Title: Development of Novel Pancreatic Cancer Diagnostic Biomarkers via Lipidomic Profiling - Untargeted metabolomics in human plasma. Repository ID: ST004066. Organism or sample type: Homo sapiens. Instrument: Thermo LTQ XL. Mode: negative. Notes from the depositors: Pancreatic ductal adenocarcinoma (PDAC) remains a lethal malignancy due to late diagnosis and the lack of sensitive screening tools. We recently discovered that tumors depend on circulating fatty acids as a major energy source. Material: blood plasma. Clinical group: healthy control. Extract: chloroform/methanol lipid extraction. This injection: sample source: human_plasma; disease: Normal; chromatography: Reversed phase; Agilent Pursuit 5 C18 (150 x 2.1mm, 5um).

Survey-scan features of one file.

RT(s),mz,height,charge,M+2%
427,802.6,1.5e5,1,13
435,201.1,2.9e4,-,-
435,829.6,2.1e4,-,-
436,187.1,3.5e4,-,-
436,229.2,2.7e4,-,-
436,138.0,1.6e4,-,-
440,852.6,2.0e4,-,-
443,91.0,2.6e4,-,-
443,772.5,4.5e4,-,-
443,257.2,3.3e4,-,-
443,271.2,2.2e4,-,-
444,722.5,3.0e5,1,11
444,828.6,4.6e4,-,-
445,341.3,2.9e4,-,-
445,367.4,3.0e4,-,-
447,453.4,2.5e4,-,-
447,115.8,2.3e4,-,-
448,113.0,6.9e5,-,-
448,409.4,5.5e4,-,-
448,423.4,4.8e4,-,-
448,437.4,3.5e4,-,-
448,243.2,2.5e4,-,-
448,748.5,3.8e5,1,12
448,381.4,6.4e4,-,-
448,395.4,6.2e4,-,-
448,285.2,3.2e4,-,-
448,313.3,3.0e4,-,-
448,355.3,3.0e4,-,-
449,299.3,3.9e4,-,-
450,257.2,3.5e4,-,-
450,271.2,3.3e4,-,-
451,698.5,1.0e5,1,-
451,285.2,2.9e4,-,-
451,173.1,2.6e4,-,-
451,243.2,4.0e4,-,-
451,327.3,2.9e4,-,-
451,91.0,2.3e4,-,-
452,187.1,3.0e4,-,-
452,215.1,2.3e4,-,-
452,201.1,2.3e4,-,-
453,293.2,1.7e4,-,-
455,201.1,2.4e4,-,-
455,812.6,1.5e4,-,-
457,187.1,2.9e4,-,-
458,775.6,7.1e4,1,-
462,778.6,1.5e4,-,-
462,878.6,2.0e4,1,-
468,233.2,7.3e3,-,-
470,804.6,1.1e5,1,11
477,854.6,5.2e4,1,-
478,187.1,2.7e4,-,-
482,250.1,1.2e5,1,-
487,233.2,7.3e3,-,-
491,830.6,1.1e5,1,13
495,239.1,1.9e4,-,-
496,201.1,4.1e4,-,-
499,173.1,9.4e4,-,-
500,215.2,3.6e4,-,-
500,243.2,3.5e4,-,-
501,201.1,5.0e4,-,-
501,181.0,2.2e4,-,-
506,750.5,2.7e4,-,-
513,856.6,3.2e4,-,-
514,243.2,3.5e4,-,-
519,201.1,6.1e4,-,-
520,145.1,4.6e4,-,-
520,215.2,4.6e4,-,-
520,131.1,2.7e4,-,-
520,293.2,2.4e4,-,-
520,341.3,2.2e4,-,-
521,327.3,2.4e4,-,-
522,173.1,1.2e5,-,-
522,243.2,4.8e4,-,-
523,215.2,4.7e4,-,-
523,159.1,4.7e4,-,-
523,181.0,2.6e4,-,-
523,103.0,2.0e4,-,-
524,173.1,1.2e5,-,-
532,803.6,5.1e4,1,-
533,173.1,7.7e4,-,-
539,251.1,1.6e4,-,-
542,829.6,3.0e4,-,-
542,833.6,1.9e4,-,-
544,832.6,3.4e4,-,-
544,830.6,1.5e4,-,-
548,855.7,3.3e4,-,-
550,239.1,1.5e4,-,-
551,856.7,2.0e4,-,-
551,91.0,2.0e4,-,-
555,138.0,3.1e4,-,-
558,173.1,1.1e5,-,-
558,355.3,1.9e4,-,-
563,201.1,6.3e4,-,-
564,173.1,1.2e5,-,-
564,187.1,7.8e4,-,-
564,215.2,5.5e4,-,-
564,299.3,3.7e4,-,-
564,313.3,3.1e4,-,-
564,327.3,2.7e4,-,-
565,229.2,7.0e4,-,-
565,243.2,5.4e4,-,-
565,341.3,2.4e4,-,-
565,130.0,2.3e4,-,-
567,243.2,4.8e4,-,-
568,139.0,2.1e4,-,-
570,157.0,1.9e4,-,-
572,169.0,2.3e4,-,-
573,173.1,1.1e5,-,-
573,243.2,4.5e4,-,-
580,215.2,4.5e4,-,-
581,201.1,6.2e4,-,-
581,243.2,4.8e4,-,-
591,293.2,3.0e4,-,-
591,341.3,2.2e4,-,-
591,243.2,5.5e4,-,-
591,215.2,4.8e4,-,-
591,271.2,4.2e4,-,-
592,169.0,2.0e4,-,-
597,215.2,4.7e4,-,-
599,243.2,4.8e4,-,-
606,181.0,6.0e4,-,-
606,257.2,5.6e4,-,-
606,243.2,5.1e4,-,-
606,187.1,4.3e4,-,-
607,113.0,3.3e5,-,-
607,215.2,4.7e4,-,-
607,130.0,4.3e4,-,-
607,139.0,3.0e4,-,-
608,103.0,5.0e4,-,-
608,249.0,4.3e4,-,-
608,175.0,3.3e4,-,-
609,285.2,4.1e4,-,-
615,131.1,1.8e4,-,-
621,832.7,2.1e4,-,-
626,857.7,4.6e4,1,-
626,831.7,4.2e4,-,-
626,91.0,1.9e4,-,-
626,251.1,1.3e4,-,-
627,169.0,2.0e4,-,-
636,341.3,1.6e4,-,-
638,243.2,4.1e4,-,-
640,173.1,8.6e4,-,-
640,327.3,2.2e4,-,-
640,293.2,2.2e4,-,-
640,131.1,1.7e4,-,-
642,201.1,5.2e4,-,-
642,215.2,4.0e4,-,-
643,243.2,4.1e4,-,-
651,666.6,4.4e4,-,-
651,692.6,3.0e4,-,-
651,169.0,1.9e4,-,-
652,656.6,3.9e4,-,-
652,682.6,3.1e4,1,-
662,201.1,5.5e4,-,-
662,327.3,2.7e4,-,-
665,243.2,5.0e4,-,-
665,215.2,4.2e4,-,-
665,139.0,2.3e4,-,-
681,201.1,5.4e4,-,-
681,243.2,5.1e4,-,-
681,215.2,4.4e4,-,-
681,293.2,2.6e4,-,-
691,201.1,4.9e4,-,-
696,201.1,5.0e4,-,-
699,157.0,2.5e4,-,-
700,201.1,5.0e4,-,-
700,187.1,3.7e4,-,-
711,670.6,5.7e4,-,-
711,680.6,2.8e4,-,-
713,671.6,2.5e4,-,-
715,249.0,6.6e4,-,-
721,105.0,2.8e4,-,-
724,119.9,2.0e4,-,-
727,130.0,6.6e4,-,-
727,238.9,3.2e4,-,-
733,139.0,3.1e4,-,-
738,201.1,5.3e4,-,-
738,243.2,5.2e4,-,-
742,313.3,3.0e4,-,-
742,327.3,2.5e4,-,-
742,173.1,9.5e4,-,-
742,229.2,6.1e4,-,-
742,201.1,5.7e4,-,-
742,257.2,5.2e4,-,-
742,215.2,4.7e4,-,-
742,271.2,4.2e4,-,-
742,293.2,2.8e4,-,-
743,243.2,4.5e4,-,-
743,159.1,3.8e4,-,-
747,201.1,4.6e4,-,-
749,215.2,3.9e4,-,-
749,859.7,2.5e4,-,-
754,215.2,4.2e4,-,-
760,201.1,5.7e4,-,-
760,243.2,4.9e4,-,-
760,215.2,4.2e4,-,-
760,299.3,3.3e4,-,-
764,243.2,4.3e4,-,-
781,684.6,1.5e5,1,27
781,694.6,7.2e4,1,-
